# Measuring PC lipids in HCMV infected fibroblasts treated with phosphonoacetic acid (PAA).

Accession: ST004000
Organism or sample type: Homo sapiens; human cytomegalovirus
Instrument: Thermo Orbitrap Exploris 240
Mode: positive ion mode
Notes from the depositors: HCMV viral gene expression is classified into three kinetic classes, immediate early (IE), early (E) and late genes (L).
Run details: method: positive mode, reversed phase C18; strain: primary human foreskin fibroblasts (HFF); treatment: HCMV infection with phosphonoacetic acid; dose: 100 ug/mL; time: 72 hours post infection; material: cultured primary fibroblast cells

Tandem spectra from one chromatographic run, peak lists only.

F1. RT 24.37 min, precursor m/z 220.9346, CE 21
220.935	16
203.085	100
170.050	14
125.888	14
101.059	16
90.977	84
83.894	16
55.948	15

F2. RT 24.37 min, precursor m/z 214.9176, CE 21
186.923	46
158.927	66
158.026	48
154.159	100
147.994	45
89.944	46
89.940	49
89.126	41
74.096	68
49.959	41

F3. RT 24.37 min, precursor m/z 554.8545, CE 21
404.216	21
203.085	100
201.853	19
169.079	21
123.876	19
81.954	22

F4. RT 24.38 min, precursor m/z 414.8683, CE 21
244.781	94
135.901	80
72.043	100

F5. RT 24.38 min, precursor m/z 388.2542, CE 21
311.016	17
267.845	19
203.086	100
168.101	18
160.208	18
128.042	16
126.091	20

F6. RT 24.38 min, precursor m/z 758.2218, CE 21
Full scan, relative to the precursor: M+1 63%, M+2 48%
758.222	100
542.462	3
503.107	11
429.089	14
415.038	12
359.028	18
355.070	13
341.019	7
299.062	30
281.052	9
243.100	2
239.095	8
225.043	6
221.085	5
203.085	14
184.074	13
149.045	7
134.160	3
123.010	3
98.925	3

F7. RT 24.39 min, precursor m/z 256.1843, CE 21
256.184	100
213.106	2
203.976	2
194.009	12
109.122	1
103.942	1
103.027	1

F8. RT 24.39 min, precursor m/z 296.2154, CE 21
296.215	100
207.186	45
125.107	22
107.135	6
90.977	11

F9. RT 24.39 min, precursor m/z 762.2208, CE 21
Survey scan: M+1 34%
762.220	100
647.790	19
429.253	15
426.425	15
355.314	14
300.062	18
203.086	91
184.074	21
120.890	19

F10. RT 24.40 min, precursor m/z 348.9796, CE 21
314.521	77
189.344	67
144.527	74
125.585	71
107.281	62
93.653	67
91.485	68
82.945	100
75.741	72
65.511	71
56.587	62

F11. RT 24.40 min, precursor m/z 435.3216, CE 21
417.340	96
195.883	100
193.942	91
86.958	76
83.946	86

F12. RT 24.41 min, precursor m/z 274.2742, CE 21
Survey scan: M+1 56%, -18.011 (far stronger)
274.274	100
203.086	96
127.152	13
98.025	17
85.951	13
65.888	12

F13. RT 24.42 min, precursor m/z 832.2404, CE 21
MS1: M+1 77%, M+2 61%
832.240	100
466.169	5
450.989	5
429.089	10
421.482	5
415.037	6
359.029	13
355.070	51
299.062	20
283.945	4
281.052	5
239.095	9
235.991	5
225.043	5
223.989	5
221.084	10

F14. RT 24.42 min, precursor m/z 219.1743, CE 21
219.174	100
194.255	9
122.653	7
93.259	8
91.620	9
88.426	8
66.614	8
50.702	8

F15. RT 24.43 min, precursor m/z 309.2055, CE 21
309.205	100
268.937	61
162.987	54
90.944	57

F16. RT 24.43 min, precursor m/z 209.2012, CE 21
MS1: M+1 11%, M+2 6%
209.201	100
203.085	13
149.023	4

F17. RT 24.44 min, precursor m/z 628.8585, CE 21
553.801	25
518.003	22
386.108	22
341.711	23
326.005	21
258.194	23
202.078	100
142.140	21

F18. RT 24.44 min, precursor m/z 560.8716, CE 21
366.281	21
203.086	28
202.078	100
121.076	23

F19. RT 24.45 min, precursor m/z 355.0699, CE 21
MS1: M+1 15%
355.069	100
316.363	7
296.754	7
285.009	18
266.999	9
217.051	7
202.078	42
181.822	6
176.837	6
82.945	7
79.047	7
73.047	12

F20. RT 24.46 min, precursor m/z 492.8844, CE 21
455.806	18
434.686	19
327.036	20
214.088	17
203.085	22
202.077	100
158.964	40
102.128	88
53.005	16

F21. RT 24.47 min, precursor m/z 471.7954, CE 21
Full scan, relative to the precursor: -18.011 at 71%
467.791	27
368.165	18
240.093	21
228.021	22
203.081	25
202.078	100
123.974	22
90.012	18

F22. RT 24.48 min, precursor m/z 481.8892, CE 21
394.113	21
304.977	19
265.066	22
202.078	100
148.055	18
126.884	21

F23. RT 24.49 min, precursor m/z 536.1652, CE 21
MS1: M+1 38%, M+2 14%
536.164	100
503.108	38
425.366	37
415.980	34
344.684	33
299.062	61
284.071	31
278.728	35
276.056	32
258.941	36
201.070	31
109.962	33
108.071	34
104.908	35
73.987	35
73.021	38

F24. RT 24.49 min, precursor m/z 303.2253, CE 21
259.998	30
137.866	30
125.839	26
102.128	100
66.952	27

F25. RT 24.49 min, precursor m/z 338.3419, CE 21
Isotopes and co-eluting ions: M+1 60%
338.342	100
323.722	14
274.315	13
90.975	13
85.899	13
76.909	14

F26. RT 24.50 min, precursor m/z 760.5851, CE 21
760.585	100
624.935	15
590.254	17
552.623	19
505.105	29
431.088	18
430.087	19
429.089	17
417.033	20
365.105	14
361.026	28
355.070	30
341.019	15
301.059	30
300.063	19
299.062	45
281.051	28
225.044	15
184.073	98
149.045	26
103.950	15

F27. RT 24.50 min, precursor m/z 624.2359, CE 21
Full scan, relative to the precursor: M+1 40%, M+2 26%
624.236	100
445.142	39
369.120	54
348.233	40
295.104	86
221.084	39
148.009	43

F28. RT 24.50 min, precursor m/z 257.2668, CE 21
257.267	100
195.013	10
55.045	7

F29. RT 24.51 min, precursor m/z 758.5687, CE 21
758.567	9
619.060	7
564.080	6
504.108	13
503.107	25
485.926	7
430.090	9
429.089	37
416.037	13
415.036	30
362.700	7
359.028	34
356.068	8
355.069	48
348.103	6
341.018	25
300.063	12
299.062	100
285.009	9
281.051	41
239.095	21
225.043	17
221.085	22
205.985	6
203.085	59
184.073	10
167.056	7
165.857	6
149.045	30

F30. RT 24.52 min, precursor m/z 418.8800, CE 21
338.246	11
333.904	11
235.952	10
223.259	12
221.041	12
203.085	100
90.072	11

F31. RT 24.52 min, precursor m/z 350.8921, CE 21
350.892	100
193.182	47
187.178	49
182.923	48
125.954	55
69.000	49

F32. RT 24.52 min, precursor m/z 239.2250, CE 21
221.117	57
102.128	100
62.972	41

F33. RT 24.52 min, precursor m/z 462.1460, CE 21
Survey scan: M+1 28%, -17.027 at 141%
226.877	95
217.179	78
213.979	84
146.830	75
119.132	81
84.052	100

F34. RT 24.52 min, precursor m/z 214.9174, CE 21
214.919	83
179.071	48
159.031	61
154.159	100
74.096	99
50.973	68

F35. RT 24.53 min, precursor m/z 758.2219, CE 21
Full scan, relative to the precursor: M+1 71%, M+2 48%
758.221	100
726.333	3
583.874	3
566.373	2
527.167	3
503.107	10
442.750	3
440.837	2
429.088	13
415.037	15
383.813	2
375.907	2
359.028	15
356.308	2
355.069	10
341.017	7
299.062	29
294.223	2
281.050	11
239.095	6
238.077	3
225.043	6
221.085	5
203.085	13
198.800	3
184.074	4
167.055	5
165.870	3
149.045	5
120.852	3
114.860	3

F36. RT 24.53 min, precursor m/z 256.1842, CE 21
256.184	100
212.955	2
194.009	14
192.000	2
101.139	2

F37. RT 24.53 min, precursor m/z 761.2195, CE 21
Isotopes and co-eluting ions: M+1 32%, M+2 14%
761.221	100
318.174	8
304.249	10
300.060	11
282.051	10
281.054	8
263.729	9
184.073	56
149.045	11
119.065	8

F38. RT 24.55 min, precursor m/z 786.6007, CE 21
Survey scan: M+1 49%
786.607	56
761.042	41
570.654	38
184.074	100
141.132	41

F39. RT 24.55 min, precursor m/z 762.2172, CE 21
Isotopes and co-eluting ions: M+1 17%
762.219	100
586.998	13
282.004	13
265.332	15
260.715	14
243.054	14
219.154	12
185.077	16
184.073	34
126.083	13

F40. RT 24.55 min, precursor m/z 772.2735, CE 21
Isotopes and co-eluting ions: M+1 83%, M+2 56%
772.275	45
729.772	19
485.668	18
466.067	19
441.068	20
324.850	18
310.974	17
203.085	100
132.977	17
118.973	16
